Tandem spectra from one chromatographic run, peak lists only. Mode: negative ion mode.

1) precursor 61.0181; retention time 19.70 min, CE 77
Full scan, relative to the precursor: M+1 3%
BEGIN PEAKS
1. 60.993 / 2%
2. 61.018 / 100%
END PEAKS

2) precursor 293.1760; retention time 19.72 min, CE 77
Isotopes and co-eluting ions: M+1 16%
BEGIN PEAKS
1. 71.014 / 5%
2. 96.960 / 4%
3. 192.116 / 6%
4. 220.147 / 48%
5. 221.155 / 100%
6. 236.105 / 65%
7. 274.880 / 5%
8. 293.179 / 5%
END PEAKS

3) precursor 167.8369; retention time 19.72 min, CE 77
BEGIN PEAKS
1. 51.902 / 8%
2. 53.602 / 7%
3. 79.332 / 8%
4. 83.391 / 9%
5. 87.847 / 7%
6. 132.868 / 100%
7. 147.062 / 8%
8. 147.682 / 9%
END PEAKS

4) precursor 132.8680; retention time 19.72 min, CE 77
BEGIN PEAKS
1. 58.009 / 7%
2. 65.015 / 20%
3. 106.042 / 17%
4. 132.868 / 100%
END PEAKS

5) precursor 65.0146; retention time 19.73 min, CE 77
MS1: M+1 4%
BEGIN PEAKS
1. 64.007 / 3%
2. 65.015 / 100%
END PEAKS

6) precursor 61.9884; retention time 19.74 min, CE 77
BEGIN PEAKS
1. 45.994 / 7%
2. 61.988 / 100%
END PEAKS

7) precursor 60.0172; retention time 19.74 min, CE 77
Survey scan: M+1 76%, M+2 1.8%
BEGIN PEAKS
1. 59.985 / 2%
2. 60.017 / 100%
END PEAKS

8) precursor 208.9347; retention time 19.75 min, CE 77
BEGIN PEAKS
1. 66.190 / 86%
2. 129.183 / 100%
3. 150.087 / 93%
4. 183.812 / 84%
5. 185.799 / 86%
END PEAKS

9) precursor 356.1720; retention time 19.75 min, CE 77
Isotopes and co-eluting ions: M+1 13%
BEGIN PEAKS
1. 58.449 / 83%
2. 70.730 / 100%
3. 166.707 / 85%
4. 168.454 / 94%
END PEAKS

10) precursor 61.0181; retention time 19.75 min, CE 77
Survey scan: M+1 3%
BEGIN PEAKS
1. 60.993 / 2%
2. 61.018 / 100%
END PEAKS

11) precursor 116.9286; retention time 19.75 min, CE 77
BEGIN PEAKS
1. 90.010 / 4%
2. 99.926 / 39%
3. 116.929 / 100%
END PEAKS

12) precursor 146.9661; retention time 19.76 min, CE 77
BEGIN PEAKS
1. 45.994 / 4%
2. 61.988 / 100%
END PEAKS

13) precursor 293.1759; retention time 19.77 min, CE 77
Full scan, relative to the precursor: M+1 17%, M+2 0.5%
BEGIN PEAKS
1. 71.014 / 7%
2. 192.117 / 7%
3. 193.160 / 4%
4. 220.147 / 49%
5. 221.155 / 100%
6. 236.105 / 70%
7. 274.880 / 4%
8. 293.178 / 5%
END PEAKS

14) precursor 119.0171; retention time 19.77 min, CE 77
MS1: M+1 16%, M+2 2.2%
BEGIN PEAKS
1. 50.004 / 4%
2. 59.968 / 8%
3. 60.975 / 17%
4. 76.970 / 70%
5. 101.007 / 7%
6. 101.924 / 4%
7. 119.017 / 100%
END PEAKS

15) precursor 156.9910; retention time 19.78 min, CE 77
BEGIN PEAKS
1. 59.014 / 100%
2. 65.015 / 31%
3. 121.978 / 28%
4. 130.041 / 47%
END PEAKS

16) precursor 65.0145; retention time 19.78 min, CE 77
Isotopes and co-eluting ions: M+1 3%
BEGIN PEAKS
1. 64.007 / 3%
2. 65.015 / 100%
END PEAKS

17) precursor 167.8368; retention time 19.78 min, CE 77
BEGIN PEAKS
1. 65.750 / 5%
2. 66.471 / 4%
3. 70.616 / 5%
4. 73.704 / 5%
5. 90.090 / 6%
6. 132.868 / 100%
7. 167.837 / 6%
END PEAKS

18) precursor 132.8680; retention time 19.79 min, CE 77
BEGIN PEAKS
1. 65.014 / 29%
2. 91.030 / 12%
3. 92.025 / 8%
4. 106.041 / 21%
5. 132.868 / 100%
END PEAKS

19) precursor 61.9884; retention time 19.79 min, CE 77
BEGIN PEAKS
1. 45.993 / 7%
2. 61.988 / 100%
END PEAKS

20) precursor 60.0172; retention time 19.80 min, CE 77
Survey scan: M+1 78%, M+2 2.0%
BEGIN PEAKS
1. 59.985 / 2%
2. 60.017 / 100%
END PEAKS

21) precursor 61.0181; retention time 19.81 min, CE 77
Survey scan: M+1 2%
BEGIN PEAKS
1. 55.024 / 1%
2. 61.018 / 100%
END PEAKS

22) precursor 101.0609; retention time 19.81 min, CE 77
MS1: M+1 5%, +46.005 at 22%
BEGIN PEAKS
1. 94.486 / 4%
2. 101.061 / 100%
END PEAKS

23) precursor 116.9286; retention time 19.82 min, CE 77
BEGIN PEAKS
1. 52.003 / 2%
2. 90.010 / 4%
3. 99.926 / 38%
4. 116.929 / 100%
END PEAKS

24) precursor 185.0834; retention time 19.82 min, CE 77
BEGIN PEAKS
1. 43.603 / 100%
2. 144.191 / 98%
END PEAKS

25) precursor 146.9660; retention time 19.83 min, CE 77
BEGIN PEAKS
1. 61.988 / 100%
2. 105.046 / 6%
3. 117.045 / 4%
4. 120.057 / 6%
END PEAKS

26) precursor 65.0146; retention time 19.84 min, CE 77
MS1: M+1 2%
BEGIN PEAKS
1. 64.007 / 3%
2. 65.015 / 100%
END PEAKS

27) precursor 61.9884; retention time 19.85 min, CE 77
BEGIN PEAKS
1. 45.993 / 6%
2. 61.988 / 100%
END PEAKS

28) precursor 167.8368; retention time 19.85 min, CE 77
BEGIN PEAKS
1. 42.372 / 9%
2. 44.527 / 8%
3. 132.868 / 100%
END PEAKS

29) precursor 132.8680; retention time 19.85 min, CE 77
BEGIN PEAKS
1. 45.976 / 6%
2. 46.943 / 5%
3. 65.015 / 12%
4. 132.868 / 100%
END PEAKS

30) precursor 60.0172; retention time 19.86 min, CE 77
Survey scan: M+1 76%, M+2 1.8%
BEGIN PEAKS
1. 59.985 / 2%
2. 60.017 / 100%
END PEAKS

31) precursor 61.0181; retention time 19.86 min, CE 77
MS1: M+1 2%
BEGIN PEAKS
1. 60.993 / 2%
2. 61.018 / 100%
END PEAKS

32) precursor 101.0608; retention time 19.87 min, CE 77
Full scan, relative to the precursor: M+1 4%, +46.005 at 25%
BEGIN PEAKS
1. 62.243 / 4%
2. 101.061 / 100%
END PEAKS

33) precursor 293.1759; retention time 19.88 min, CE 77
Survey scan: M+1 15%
BEGIN PEAKS
1. 71.014 / 6%
2. 96.960 / 4%
3. 192.116 / 8%
4. 220.147 / 51%
5. 221.155 / 100%
6. 236.105 / 67%
7. 293.178 / 6%
END PEAKS

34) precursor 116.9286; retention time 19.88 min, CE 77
BEGIN PEAKS
1. 73.030 / 2%
2. 90.010 / 7%
3. 99.926 / 37%
4. 116.929 / 100%
END PEAKS

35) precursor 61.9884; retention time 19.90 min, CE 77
BEGIN PEAKS
1. 45.994 / 6%
2. 61.988 / 100%
END PEAKS

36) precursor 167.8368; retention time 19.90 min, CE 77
BEGIN PEAKS
1. 45.676 / 8%
2. 87.562 / 7%
3. 132.868 / 100%
4. 157.263 / 9%
5. 159.911 / 10%
6. 167.837 / 8%
END PEAKS

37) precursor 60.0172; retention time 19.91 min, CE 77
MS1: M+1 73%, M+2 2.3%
BEGIN PEAKS
1. 59.985 / 2%
2. 60.017 / 100%
END PEAKS

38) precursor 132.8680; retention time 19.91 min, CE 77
BEGIN PEAKS
1. 65.015 / 41%
2. 76.980 / 5%
3. 77.001 / 6%
4. 106.042 / 18%
5. 120.134 / 6%
6. 132.868 / 100%
END PEAKS

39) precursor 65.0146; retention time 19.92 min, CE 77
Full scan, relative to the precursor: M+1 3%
BEGIN PEAKS
1. 64.007 / 2%
2. 65.015 / 100%
END PEAKS

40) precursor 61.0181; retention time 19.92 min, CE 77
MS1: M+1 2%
BEGIN PEAKS
1. 60.993 / 2%
2. 61.018 / 100%
END PEAKS

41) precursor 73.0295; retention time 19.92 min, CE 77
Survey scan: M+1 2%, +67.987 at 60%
BEGIN PEAKS
1. 55.627 / 2%
2. 73.030 / 100%
END PEAKS

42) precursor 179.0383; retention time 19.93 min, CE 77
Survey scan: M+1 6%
BEGIN PEAKS
1. 43.009 / 86%
2. 45.061 / 100%
3. 51.959 / 84%
4. 53.065 / 86%
5. 138.141 / 86%
END PEAKS

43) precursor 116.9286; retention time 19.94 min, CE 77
BEGIN PEAKS
1. 90.010 / 9%
2. 99.926 / 41%
3. 116.929 / 100%
END PEAKS

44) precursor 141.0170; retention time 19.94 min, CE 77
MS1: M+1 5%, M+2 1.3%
BEGIN PEAKS
1. 59.014 / 100%
END PEAKS

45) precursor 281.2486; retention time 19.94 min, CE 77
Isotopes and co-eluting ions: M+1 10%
BEGIN PEAKS
1. 71.393 / 17%
2. 281.249 / 100%
END PEAKS

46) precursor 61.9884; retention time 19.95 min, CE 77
BEGIN PEAKS
1. 45.994 / 7%
2. 61.988 / 100%
END PEAKS

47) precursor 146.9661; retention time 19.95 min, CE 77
BEGIN PEAKS
1. 61.988 / 100%
2. 105.046 / 6%
3. 124.981 / 5%
END PEAKS

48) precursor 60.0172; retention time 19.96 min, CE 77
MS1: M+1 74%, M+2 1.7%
BEGIN PEAKS
1. 59.985 / 3%
2. 60.017 / 100%
END PEAKS

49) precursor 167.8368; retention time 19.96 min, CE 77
BEGIN PEAKS
1. 44.803 / 12%
2. 53.483 / 11%
3. 57.279 / 12%
4. 67.374 / 13%
5. 104.159 / 12%
6. 132.868 / 100%
7. 148.469 / 12%
END PEAKS

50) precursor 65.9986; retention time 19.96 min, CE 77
BEGIN PEAKS
1. 56.754 / 13%
2. 62.715 / 12%
3. 65.999 / 100%
END PEAKS

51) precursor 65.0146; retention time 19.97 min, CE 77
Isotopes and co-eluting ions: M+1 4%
BEGIN PEAKS
1. 64.007 / 3%
2. 65.015 / 100%
END PEAKS

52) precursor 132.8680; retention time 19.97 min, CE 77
BEGIN PEAKS
1. 41.015 / 16%
2. 65.015 / 70%
3. 91.031 / 20%
4. 106.041 / 40%
5. 132.868 / 100%
END PEAKS

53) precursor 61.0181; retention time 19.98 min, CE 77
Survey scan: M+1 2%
BEGIN PEAKS
1. 60.993 / 1%
2. 61.018 / 100%
END PEAKS

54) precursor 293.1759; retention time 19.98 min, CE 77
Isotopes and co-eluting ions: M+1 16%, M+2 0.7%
BEGIN PEAKS
1. 71.014 / 4%
2. 192.116 / 7%
3. 220.147 / 48%
4. 221.155 / 100%
5. 236.105 / 61%
6. 274.882 / 6%
7. 293.176 / 5%
END PEAKS

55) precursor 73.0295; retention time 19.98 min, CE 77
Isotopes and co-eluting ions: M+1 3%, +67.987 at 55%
BEGIN PEAKS
1. 45.840 / 2%
2. 73.030 / 100%
END PEAKS

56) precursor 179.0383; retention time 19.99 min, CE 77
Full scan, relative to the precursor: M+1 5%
BEGIN PEAKS
1. 63.148 / 100%
2. 72.864 / 93%
END PEAKS

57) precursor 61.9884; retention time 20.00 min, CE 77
BEGIN PEAKS
1. 45.994 / 7%
2. 61.988 / 100%
END PEAKS

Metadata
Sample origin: Escherichia coli
Mass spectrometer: Thermo Orbitrap Exploris 240
Run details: strain: clinical isolate; time: 2 h; treatment: untreated growth control; material: bacterial cell pellet; timepoint: 2h
Project: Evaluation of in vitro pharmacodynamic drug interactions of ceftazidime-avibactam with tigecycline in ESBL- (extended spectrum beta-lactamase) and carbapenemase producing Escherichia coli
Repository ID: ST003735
